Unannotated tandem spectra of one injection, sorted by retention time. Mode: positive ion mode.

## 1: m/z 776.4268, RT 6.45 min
- Strong [> 50 %]: 245.1289
- Medium [15–50 %]: 230.1285	725.4643	774.4655
- Weak [≤ 15 %]: 70.0693	183.1597	211.1575	215.1523	229.1697	244.1458	246.1329	296.2158	331.1814	365.2443	455.2934	530.3327	583.3617	726.4685

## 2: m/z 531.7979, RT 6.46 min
- Strong [> 50 %]: 70.0694	215.1530	229.1693
- Medium [15–50 %]: 86.1020	116.0778	127.0950	136.0838	155.0922	183.1252	244.1458	417.7656	426.7728
- Weak [≤ 15 %]: 183.1615	211.1574	216.1564	249.1752	263.1560	427.2729

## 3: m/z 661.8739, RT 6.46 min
- Strong [> 50 %]: 245.1289
- Medium [15–50 %]: 70.0692	230.1280
- Weak [≤ 15 %]: 72.0842	86.1017	101.0772	169.1441	197.1414	229.1699	244.1450	246.1327	298.1948	342.2029	397.2702	496.3457	583.3630	659.4296	659.9341

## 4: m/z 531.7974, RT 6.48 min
- Strong [> 50 %]: 70.0694	215.1525	229.1691
- Medium [15–50 %]: 86.1014	110.0776	116.0778	136.0842	155.0916	426.7716
- Weak [≤ 15 %]: 127.0943	183.1247	183.1607	211.1571	216.1565	230.1721	244.1442	249.1760	427.2730

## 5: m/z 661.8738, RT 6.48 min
- Strong [> 50 %]: 245.1290
- Medium [15–50 %]: 70.0695	230.1284
- Weak [≤ 15 %]: 72.0860	86.1016	197.1417	226.1322	229.1686	231.1316	244.1447	246.1320	298.1977	342.2032	397.2691	455.2972	496.3442	583.3616	659.9354

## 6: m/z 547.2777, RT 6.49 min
- Strong [> 50 %]: 229.1694
- Medium [15–50 %]: 70.0695	126.0627
- Weak [≤ 15 %]: 86.1017	110.0783	116.0783	120.0886	144.0752	154.0591	183.1610	200.1530	211.1573	227.1339	230.1725	244.1456	255.1299	283.1258	529.2998

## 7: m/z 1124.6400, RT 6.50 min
- Strong [> 50 %]: 583.3617	926.5565	927.5579
- Medium [15–50 %]: 244.1450	342.2038	344.2048	455.2950	472.2708	584.3630	781.5103	782.5126	928.5615
- Weak [≤ 15 %]: 310.2332	440.2786	472.3211	486.3036	653.4442	1122.7198

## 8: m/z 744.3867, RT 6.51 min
- Strong [> 50 %]: 211.1578	233.1432	344.2037	742.4964
- Medium [15–50 %]: 70.0693	86.1016	155.0913	183.1609	217.1468	227.1173	229.1690	233.1104	244.1453	245.1438	261.1397	324.2496	376.2114	441.3354

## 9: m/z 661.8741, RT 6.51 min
- Strong [> 50 %]: 245.1288
- Medium [15–50 %]: 70.0694	230.1283
- Weak [≤ 15 %]: 86.1017	101.0777	197.1413	226.1333	229.1698	231.1321	244.1448	246.1322	298.1959	342.2023	397.2692	455.2972	496.3445	659.4339	659.9376

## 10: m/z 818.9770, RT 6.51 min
- Strong [> 50 %]: 200.1525	211.1577	229.1691	326.2283
- Medium [15–50 %]: 70.0697	116.0780	183.1609	217.1439	228.1483	230.1286	244.1443	245.1296	261.0242	486.3006	542.8452	647.9185	705.4562	705.9573

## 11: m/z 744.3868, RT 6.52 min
- Strong [> 50 %]: 70.0694	183.1611	211.1575	217.1473	233.1428	344.2038	742.4968
- Medium [15–50 %]: 155.0912	185.1038	227.1178	229.1696	230.1279	233.1107	245.1446	261.1400	324.2490	376.2119	441.3356

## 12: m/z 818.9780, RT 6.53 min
- Strong [> 50 %]: 200.1519	211.1573	229.1693	326.2274
- Medium [15–50 %]: 70.0695	86.1018	116.0779	183.1607	217.1344	228.1479	230.1283	244.1454	486.3000	543.3481	647.9193	648.4224	705.4558	705.9571

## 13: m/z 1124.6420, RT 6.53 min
- Strong [> 50 %]: 244.1452	583.3608	926.5574	927.5569
- Medium [15–50 %]: 310.2322	342.2037	344.2039	440.2788	455.2947	472.2706	488.2812	584.3631	781.5101	782.5134	928.5594	1122.7258
- Weak [≤ 15 %]: 423.3240	653.4448

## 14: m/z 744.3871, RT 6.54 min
- Strong [> 50 %]: 70.0693	183.1607	211.1573	233.1433	344.2032	742.4954
- Medium [15–50 %]: 155.0912	215.1528	217.1475	227.1171	229.1694	231.1852	233.1097	245.1428	261.1400	324.2489	376.2098	441.3359

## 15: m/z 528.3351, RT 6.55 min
- Strong [> 50 %]: 70.0694	229.1691
- Medium [15–50 %]: 86.1017	110.0777	155.0913	215.1528	251.1660
- Weak [≤ 15 %]: 116.0778	120.0884	127.0951	136.0839	183.1611	211.1574	217.1477	223.1701	230.1736	235.1602	272.1771

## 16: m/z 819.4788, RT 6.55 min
- Strong [> 50 %]: 200.1518	211.1576	229.1690	326.2297
- Medium [15–50 %]: 70.0692	116.0783	183.1607	228.1480	230.1288	244.1453	245.1295	261.0238	486.2994	542.8445	647.9208	705.4572	705.9578	817.9703

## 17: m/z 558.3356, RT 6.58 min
- Strong [> 50 %]: 70.0694	116.0780	199.1567	459.2942	459.7959
- Medium [15–50 %]: 72.0851	86.1017	110.0778	171.1604	200.1535	229.1698	230.1285	360.2148	460.2979	479.2709
- Weak [≤ 15 %]: 183.1608	211.1568	261.0241

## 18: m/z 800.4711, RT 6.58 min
- Strong [> 50 %]: 362.2054
- Medium [15–50 %]: 110.0784	183.1606	211.1575	229.1691	334.2095	363.2088	475.2957
- Weak [≤ 15 %]: 70.0695	86.1019	116.0779	155.0919	212.1614	244.1458	245.1439	324.2484	326.2298	447.3001

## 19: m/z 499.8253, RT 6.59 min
- Strong [> 50 %]: 70.0693	229.1690
- Medium [15–50 %]: 86.1017	110.0779	116.0779	230.1725	251.1664
- Weak [≤ 15 %]: 72.0852	136.0839	155.0900	183.1612	185.1753	211.1570	213.1737	217.1473	223.1707	348.2251	383.2524

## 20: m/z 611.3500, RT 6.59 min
- Strong [> 50 %]: 245.1289
- Medium [15–50 %]: 70.0695
- Weak [≤ 15 %]: 86.1017	116.0779	120.0885	169.1443	197.1409	199.1571	201.1365	227.1170	246.1321	296.2163	298.2311	342.2039	344.2045	395.2906	455.2945	583.3613

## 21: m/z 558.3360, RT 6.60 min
- Strong [> 50 %]: 70.0693	116.0783	171.1602	459.2946	459.7954
- Medium [15–50 %]: 72.0852	86.1020	110.0784	183.1611	199.1571	229.1693	230.1285	479.2719
- Weak [≤ 15 %]: 200.1545	211.1578	261.0240	263.1552	460.2971

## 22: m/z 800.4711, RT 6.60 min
- Strong [> 50 %]: 362.2053
- Medium [15–50 %]: 110.0780	183.1609	211.1571	229.1694	334.2103	363.2084	475.2968
- Weak [≤ 15 %]: 70.0693	86.1016	116.0777	155.0912	244.1443	245.1457	284.1582	302.1693	326.2273	447.3004

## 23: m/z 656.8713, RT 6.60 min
- Strong [> 50 %]: 230.1280
- Medium [15–50 %]: 70.0695	229.1696	244.1447	245.1298	654.8934
- Weak [≤ 15 %]: 86.1016	110.0782	116.0774	155.0914	183.1607	185.1761	211.1574	213.1736	217.1482	231.1297	312.2473	337.2451

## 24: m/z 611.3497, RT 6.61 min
- Strong [> 50 %]: 245.1287
- Medium [15–50 %]: 70.0693
- Weak [≤ 15 %]: 84.0494	86.1016	101.0773	116.0779	120.0882	169.1441	197.1409	201.1360	246.1321	296.2160	298.2310	342.2032	344.2043	395.2905	455.2954	583.3615

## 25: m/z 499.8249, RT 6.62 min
- Strong [> 50 %]: 70.0695	229.1693
- Medium [15–50 %]: 86.1017	110.0783	116.0776
- Weak [≤ 15 %]: 120.0876	136.0842	155.0918	183.1606	185.1767	211.1570	213.1730	217.1476	223.1711	230.1719	251.1666	348.2260	383.2530

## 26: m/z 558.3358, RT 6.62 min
- Strong [> 50 %]: 70.0693	116.0778	459.2939	459.7952
- Medium [15–50 %]: 72.0849	86.1017	110.0777	171.1600	183.1614	199.1566	229.1696	230.1279	460.2976	479.2704
- Weak [≤ 15 %]: 200.1552	211.1583	261.0238	342.2027

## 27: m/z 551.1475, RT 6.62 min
- Strong [> 50 %]: 291.1640
- Medium [15–50 %]: 199.0375	227.0343	261.0235	292.1671
- Weak [≤ 15 %]: 70.0696	86.1016	120.0881	123.0745	212.0099	213.0160	214.0260	217.1475	229.1693	230.1287	245.9992	262.0262	263.0206

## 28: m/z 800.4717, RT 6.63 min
- Strong [> 50 %]: 211.1575	362.2050
- Medium [15–50 %]: 70.0696	110.0780	155.0913	183.1606	229.1687	334.2081	363.2071	475.2966
- Weak [≤ 15 %]: 86.1020	217.1470	244.1460	245.1429	284.1577	324.2486	399.2299	447.3004

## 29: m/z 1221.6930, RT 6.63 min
- Strong [> 50 %]: 827.4820
- Medium [15–50 %]: 296.2158	395.2910	455.2948	492.3490	583.3615	828.4849	926.5574	977.6436
- Weak [≤ 15 %]: 197.1419	342.2036	367.2937	428.2423	584.3629	829.4855	849.5787	978.6467	1219.6895

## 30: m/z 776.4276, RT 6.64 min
- Strong [> 50 %]: 245.1284
- Medium [15–50 %]: 230.1277	725.4645
- Weak [≤ 15 %]: 70.0695	197.1410	229.1686	246.1318	296.2158	331.1822	342.2027	355.1846	395.2907	455.2946	583.3615	584.3636	626.3899	707.4529	726.4672

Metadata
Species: Burkholderia
Acquired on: impact
Preparation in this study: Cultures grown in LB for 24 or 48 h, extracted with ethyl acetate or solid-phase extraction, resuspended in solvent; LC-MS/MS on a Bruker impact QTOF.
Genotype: wild type
Extract: solid-phase extraction
Strain: Burkholderia cenocepacia J2315
Medium: LB
Data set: Burkholderia trimethoprim LB
Keywords: Burkholderia, Trimethoprim
